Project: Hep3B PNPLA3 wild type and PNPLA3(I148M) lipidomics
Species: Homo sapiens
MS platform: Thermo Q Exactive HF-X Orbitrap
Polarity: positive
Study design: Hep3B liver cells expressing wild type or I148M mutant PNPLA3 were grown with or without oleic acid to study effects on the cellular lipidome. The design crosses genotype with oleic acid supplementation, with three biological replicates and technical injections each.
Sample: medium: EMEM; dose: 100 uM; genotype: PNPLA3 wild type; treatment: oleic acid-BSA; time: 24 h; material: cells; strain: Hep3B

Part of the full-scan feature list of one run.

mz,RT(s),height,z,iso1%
1667.5085,1223,3.3e6,1,120
1789.5291,1223,2.7e6,-,-
1809.5855,1224,7.9e6,1,147
930.8180,1224,7.3e6,-,-
1835.5992,1224,4.0e6,1,127
537.4876,1224,3.9e6,-,-
909.7860,1224,3.9e6,1,65
900.7174,1224,3.6e6,-,-
657.5915,1224,3.4e6,-,-
982.8425,1224,3.2e6,-,-
985.8814,1224,3.0e6,-,-
687.6307,1224,2.6e6,-,-
274.2737,1224,2.3e6,-,-
703.6251,1224,6.0e6,-,-
956.8270,1224,5.0e6,1,67
883.7746,1224,3.5e6,-,-
921.7301,1224,3.4e6,1,73
666.6012,1224,2.2e6,-,-
834.7555,1224,2.0e6,-,-
942.8431,1224,2.0e6,-,-
699.6032,1225,2.4e6,-,-
1054.8796,1226,6.3e6,1,70
1764.5210,1226,2.1e6,-,-
222.2022,1226,1.8e6,-,-
944.8266,1227,7.5e6,1,48
909.7301,1227,4.3e6,1,61
1738.5070,1227,3.2e6,1,131
222.1961,1227,2.0e6,-,-
663.4531,1227,1.7e6,-,-
883.7153,1228,3.9e6,1,66
1821.5849,1228,3.0e6,1,95
967.8835,1228,2.1e6,-,-
1800.5952,1229,3.8e6,-,-
1712.4889,1229,3.6e6,1,157
617.5501,1229,2.0e6,-,-
215.6924,1229,1.8e6,-,-
215.9433,1229,1.6e6,-,-
855.4239,1230,2.3e6,-,-
1796.5741,1230,2.3e6,-,-
1686.4802,1230,2.1e6,-,-
870.2426,1230,2.1e6,-,-
892.7953,1231,6.3e6,1,37
665.6547,1231,3.6e6,-,-
857.6986,1231,3.3e6,-,-
963.9059,1231,1.8e6,-,-
1777.5309,1231,1.7e6,-,-
669.6254,1231,1.3e6,-,-
933.7791,1232,1.8e6,-,-
1809.5864,1232,1.6e6,-,-
1799.5918,1233,7.9e6,-,-
214.4164,1233,3.1e6,-,-
565.5190,1233,3.1e6,-,-
815.7082,1233,2.9e6,-,-
615.5349,1233,1.4e6,-,-
1823.5999,1233,6.3e6,1,125
961.8217,1233,5.8e6,1,75
665.5975,1233,4.4e6,-,-
969.9609,1233,3.3e6,-,-
244.7074,1233,2.2e6,-,-
244.9584,1233,1.5e6,-,-
999.7779,1234,6.8e6,1,62
1850.6213,1234,5.9e6,1,53
1862.6207,1234,5.0e6,-,-
1020.8927,1234,3.9e6,1,84
1849.6171,1234,3.2e6,-,-
1019.8765,1234,2.9e6,-,-
244.7149,1234,2.2e6,-,-
1835.6001,1234,2.2e6,-,-
1875.6341,1234,2.0e6,-,-
1877.6378,1234,1.6e6,-,-
482.4051,1234,1.5e6,-,-
512.4162,1234,1.3e6,-,-
653.5497,1235,6.2e6,1,39
935.8049,1235,4.6e6,1,92
993.8601,1235,2.5e6,-,-
666.6582,1235,2.0e6,-,-
1810.5858,1235,1.9e6,-,-
540.4469,1235,9.9e5,-,-
1008.8579,1236,7.9e6,1,75
973.7624,1236,6.0e6,1,64
994.8751,1236,3.9e6,-,-
723.6007,1236,2.7e6,-,-
718.6460,1236,2.3e6,-,-
238.2034,1236,1.8e6,-,-
238.2105,1236,1.5e6,-,-
700.6073,1236,1.4e6,-,-
526.4312,1236,1.2e6,-,-
984.8783,1237,6.7e6,-,-
1863.6241,1237,4.3e6,1,119
570.4573,1237,2.1e6,-,-
729.6557,1237,2.0e6,-,-
923.7448,1238,6.8e6,-,-
824.7688,1238,4.7e6,-,-
683.6084,1238,4.6e6,1,54
966.8495,1238,3.5e6,-,-
746.6598,1238,2.1e6,-,-
1793.5586,1239,6.1e6,-,-
944.8595,1240,5.3e6,1,49
902.3247,1241,6.7e6,3,93
225.6996,1241,6.4e6,-,-
225.7065,1241,5.5e6,-,-
225.9570,1241,4.7e6,-,-
896.9165,1241,4.0e6,-,-
225.9507,1241,3.6e6,-,-
225.8280,1241,2.5e6,-,-
885.7903,1242,6.5e6,1,82
903.3337,1242,6.3e6,-,-
1786.5903,1242,4.3e6,-,-
876.3280,1243,4.6e6,-,-
219.4472,1243,2.8e6,-,-
932.8258,1244,4.5e6,1,75
859.7733,1244,4.4e6,-,-
219.2023,1244,4.0e6,-,-
870.2483,1245,6.1e6,-,-
885.4596,1245,5.7e6,-,-
219.1961,1245,4.4e6,-,-
302.7898,1245,3.4e6,-,-
858.0898,1246,6.8e6,-,-
843.5722,1246,6.6e6,-,-
844.5640,1246,4.9e6,-,-
212.6980,1246,2.9e6,-,-
212.6925,1247,2.4e6,-,-
575.5026,1248,5.5e6,1,41
1689.4978,1248,4.6e6,-,-
1715.5131,1248,3.5e6,1,64
906.8218,1249,6.5e6,-,-
629.5501,1249,6.0e6,-,-
523.4716,1249,4.9e6,-,-
992.8654,1249,3.0e6,1,66
1663.4820,1249,2.9e6,-,-
845.7005,1249,1.8e6,-,-
1697.5527,1250,8.0e6,1,110
902.7118,1250,5.0e6,-,-
601.5190,1250,4.7e6,-,-
580.5377,1250,4.3e6,-,-
914.8168,1250,4.1e6,-,-
1672.5422,1250,3.2e6,-,-
881.7997,1250,2.3e6,-,-
1813.6133,1250,6.9e6,1,115
958.8438,1250,5.4e6,1,58
909.7745,1250,2.6e6,-,-
1775.6004,1252,7.4e6,1,135
1839.6323,1252,4.3e6,1,148
927.8209,1252,3.6e6,-,-
911.8090,1252,1.6e6,-,-
869.7571,1252,6.7e6,-,-
1866.6507,1252,3.8e6,-,-
985.8186,1253,5.8e6,1,66
681.5816,1253,2.6e6,-,-
1036.8897,1253,2.1e6,-,-
1892.6685,1253,2.1e6,-,-
700.6070,1253,1.7e6,-,-
570.4577,1253,1.7e6,-,-
963.8371,1253,1.5e6,-,-
1781.5561,1253,1.5e6,-,-
1001.7949,1253,1.3e6,-,-
760.5823,1253,1.1e6,-,-
975.7751,1253,1.1e6,-,-
1827.6317,1254,6.5e6,1,148
1853.6488,1254,5.2e6,-,-
933.7872,1254,4.6e6,1,64
1879.6629,1254,4.1e6,1,131
959.8010,1254,3.6e6,1,71
687.6305,1254,2.9e6,-,-
718.6449,1254,2.4e6,-,-
655.5659,1254,2.3e6,-,-
862.7855,1255,6.5e6,1,64
1855.6561,1255,5.9e6,1,29
972.8568,1255,5.6e6,1,77
690.6181,1255,3.6e6,-,-
214.4167,1255,2.9e6,-,-
631.5650,1255,2.8e6,-,-
937.7618,1255,2.7e6,1,82
1590.4198,1255,1.9e6,-,-
313.3209,1255,1.8e6,-,-
614.4829,1255,1.7e6,-,-
925.0021,1255,1.5e6,-,-
703.6557,1255,1.2e6,-,-
229.2039,1255,1.1e6,-,-
1801.6162,1256,6.4e6,1,142
663.4534,1256,2.4e6,-,-
704.6300,1256,1.5e6,-,-
911.7451,1257,6.0e6,1,74
891.7172,1257,5.2e6,-,-
914.8172,1257,4.8e6,1,61
1768.5563,1257,4.7e6,1,82
891.9028,1257,3.8e6,-,-
222.6999,1257,2.1e6,-,-
482.4048,1257,2.0e6,-,-
222.7063,1257,1.8e6,-,-
890.3378,1257,1.7e6,-,-
222.9507,1257,1.5e6,-,-
496.4207,1257,1.0e6,-,-
978.8477,1258,7.2e6,1,81
883.1003,1258,4.1e6,-,-
898.6365,1258,3.9e6,-,-
899.6526,1258,2.6e6,-,-
884.0892,1258,2.5e6,-,-
1589.4205,1258,1.8e6,-,-
1743.5389,1259,4.2e6,1,69
589.5189,1259,3.0e6,1,44
873.2971,1259,2.0e6,2,74
658.5955,1259,1.6e6,-,-
338.3411,1259,1.0e6,-,-
701.5827,1259,8.8e5,-,-
1854.6525,1260,7.2e6,-,-
885.7308,1260,5.7e6,1,61
563.5032,1260,5.0e6,1,43
1717.5270,1260,3.1e6,1,59
857.4188,1260,2.9e6,-,-
716.6327,1260,2.9e6,1,56
1563.4022,1260,2.7e6,1,78
872.2777,1260,2.6e6,-,-
967.8772,1260,2.1e6,-,-
725.6881,1260,1.2e6,-,-
600.4683,1260,1.2e6,-,-
760.6738,1260,9.7e5,-,-
1882.6743,1260,9.5e5,-,-
976.9295,1260,7.7e5,-,-
579.5328,1260,3.1e6,-,-
1027.8082,1260,2.1e6,-,-
216.1961,1260,1.8e6,-,-
729.6576,1260,1.7e6,-,-
683.6570,1260,1.5e6,-,-
394.3526,1260,7.6e5,-,-
1685.5552,1261,5.8e6,1,133
1011.8334,1261,5.4e6,1,59
1062.9051,1261,2.0e6,1,63
526.4310,1261,1.7e6,-,-
707.6022,1261,1.5e6,-,-
644.4932,1261,8.6e5,-,-
843.7410,1262,7.8e6,1,70
952.8329,1262,4.2e6,1,79
933.7882,1262,3.7e6,-,-
723.6011,1262,3.7e6,1,51
657.5928,1262,3.1e6,-,-
895.8157,1262,2.2e6,1,38
759.6717,1262,1.9e6,-,-
537.4872,1262,1.5e6,-,-
419.3151,1262,1.5e6,-,-
1725.5796,1262,9.7e5,-,-
565.5659,1262,8.9e5,-,-
745.6561,1263,5.9e6,-,-
1036.8908,1263,3.6e6,1,74
1051.9138,1263,1.4e6,-,-
760.5835,1263,1.3e6,-,-
963.8371,1263,9.8e5,-,-
994.8768,1264,2.5e6,1,94
664.4573,1264,1.1e6,-,-
1893.6793,1265,3.9e6,1,113
666.6012,1265,2.2e6,-,-
666.6580,1265,1.9e6,-,-
658.5096,1265,1.4e6,-,-
939.2077,1266,6.3e6,-,-
922.5976,1267,7.0e6,-,-
204.8473,1267,6.2e6,3,40
971.8791,1267,5.9e6,1,96
940.2242,1267,4.9e6,-,-
923.5894,1267,4.4e6,-,-
913.8214,1267,3.2e6,1,91
1867.6606,1267,3.2e6,1,155
232.9651,1267,2.8e6,-,-
205.0703,1268,6.1e6,-,-
232.7071,1268,4.4e6,-,-
232.7144,1268,4.3e6,-,-
204.9648,1268,4.2e6,-,-
204.8533,1268,3.4e6,3,44
205.0762,1268,3.3e6,-,-
232.9581,1268,3.0e6,-,-
232.8357,1268,1.8e6,-,-
202.0682,1268,7.7e6,-,-
201.9567,1268,6.2e6,-,-
202.1797,1268,5.1e6,-,-
202.0741,1268,4.5e6,-,-
1823.6090,1268,4.1e6,1,84
302.7953,1268,2.0e6,-,-
201.9624,1269,3.3e6,-,-
302.7878,1269,2.3e6,-,-
896.9211,1270,7.7e6,-,-
912.8476,1270,7.3e6,-,-
913.8648,1270,5.0e6,-,-
897.9131,1270,4.6e6,-,-
960.8586,1271,6.5e6,1,70
1797.5917,1271,5.0e6,1,82
226.2037,1271,3.7e6,-,-
226.2103,1271,3.5e6,-,-
226.4608,1271,2.3e6,-,-
1771.5710,1272,6.1e6,1,61
214.4137,1272,5.4e6,-,-
871.2438,1273,6.6e6,-,-
872.2355,1273,4.5e6,-,-
887.5003,1273,4.5e6,-,-
214.4175,1273,4.1e6,-,-
219.7063,1273,3.3e6,-,-
302.7924,1273,2.0e6,-,-
926.7654,1273,2.0e6,-,-
1745.5575,1274,5.7e6,-,-
219.6999,1274,3.6e6,-,-
219.9509,1275,2.5e6,-,-
1719.5433,1276,6.5e6,1,53
899.7453,1276,4.2e6,1,70
1718.5436,1276,3.1e6,-,-
1779.6345,1276,2.1e6,-,-
850.7837,1276,1.8e6,-,-
213.2021,1276,1.8e6,-,-
908.8263,1277,7.9e6,1,50
1501.3861,1277,5.4e6,1,131
980.8628,1277,2.3e6,-,-
1527.4015,1277,2.2e6,1,123
213.1964,1277,1.5e6,-,-
549.4878,1277,1.5e6,-,-
873.7312,1277,5.6e6,1,44
1315.2011,1277,5.0e6,1,118
1753.6145,1277,2.9e6,1,115
994.8829,1277,2.1e6,1,66
614.4838,1277,2.1e6,-,-
640.6031,1277,2.0e6,-,-
935.8022,1278,4.6e6,1,61
671.5740,1278,3.2e6,1,37
903.8195,1278,2.1e6,-,-
259.2418,1278,1.5e6,-,-
1806.6518,1278,1.2e6,-,-
1807.6934,1279,6.5e6,1,157
614.5870,1279,3.2e6,1,43
1237.1550,1279,3.1e6,1,108
1859.7240,1279,2.9e6,-,-
1861.7348,1279,2.8e6,-,-
1194.1136,1279,2.0e6,1,113
257.2262,1279,1.8e6,-,-
1833.6991,1279,1.7e6,1,114
1886.7450,1279,1.6e6,-,-
215.1794,1279,1.5e6,-,-
273.2575,1279,7.3e5,-,-
218.2114,1279,6.3e5,-,-
1289.1886,1280,5.2e6,1,99
916.8326,1280,4.2e6,1,72
663.4532,1280,3.4e6,-,-
968.8685,1280,2.7e6,1,62
1342.2235,1280,2.1e6,1,57
680.4804,1280,1.4e6,-,-
391.2840,1280,1.3e6,-,-
438.3788,1280,1.2e6,-,-
367.3358,1280,1.2e6,-,-
851.7889,1280,1.2e6,-,-
600.4673,1280,1.1e6,-,-
287.2730,1280,1.0e6,-,-
848.7708,1280,9.6e5,-,-
420.3184,1280,7.8e5,-,-
977.7938,1280,7.4e5,-,-
746.5640,1280,7.1e5,-,-
686.6559,1280,6.4e5,-,-
949.8184,1281,6.2e6,1,74
383.3671,1281,4.0e6,1,21
645.5814,1281,3.4e6,1,53
1251.1729,1281,2.1e6,1,101
965.7938,1281,1.8e6,1,76
697.5896,1281,1.7e6,-,-
1884.6981,1281,9.1e5,-,-
256.2633,1281,8.9e5,-,-
672.5258,1281,6.5e5,-,-
1000.8901,1282,2.4e6,1,55
987.8338,1282,2.0e6,1,72
961.8178,1282,1.8e6,1,74
1846.6827,1282,1.5e6,-,-
383.3307,1282,1.3e6,-,-
1568.4369,1282,7.3e5,-,-
1005.8587,1282,6.6e5,-,-
890.8168,1283,6.1e6,1,62
939.7778,1283,5.4e6,1,74
723.6016,1283,5.2e6,1,53
617.5502,1283,1.8e6,1,41
707.6058,1283,1.2e6,-,-
1367.2359,1283,1.1e6,1,96
628.4993,1283,9.5e5,-,-
732.5503,1283,8.7e5,-,-
786.5992,1283,7.2e5,-,-
716.5518,1283,6.4e5,-,-
619.5658,1284,7.6e6,1,50
974.8738,1284,7.0e6,1,76
1006.8793,1284,6.7e6,1,75
862.8221,1284,5.8e6,1,57
591.5346,1284,3.6e6,1,44
1819.6660,1284,3.1e6,1,139
877.8052,1284,1.9e6,-,-
658.5094,1284,1.3e6,-,-
1620.4677,1284,1.1e6,-,-
943.8506,1284,1.1e6,-,-
702.5363,1284,9.6e5,-,-
229.7079,1284,8.9e5,-,-
1858.6815,1284,8.2e5,-,-
927.0459,1284,8.2e5,-,-
546.2850,1284,7.8e5,-,-
512.3007,1284,6.7e5,-,-
571.4607,1284,6.6e5,-,-
229.7146,1284,6.5e5,-,-
911.7481,1284,6.0e5,-,-
1793.6462,1284,2.8e6,1,140
482.4051,1284,1.7e6,-,-
1027.9122,1284,1.1e6,-,-
739.7031,1284,1.0e6,-,-
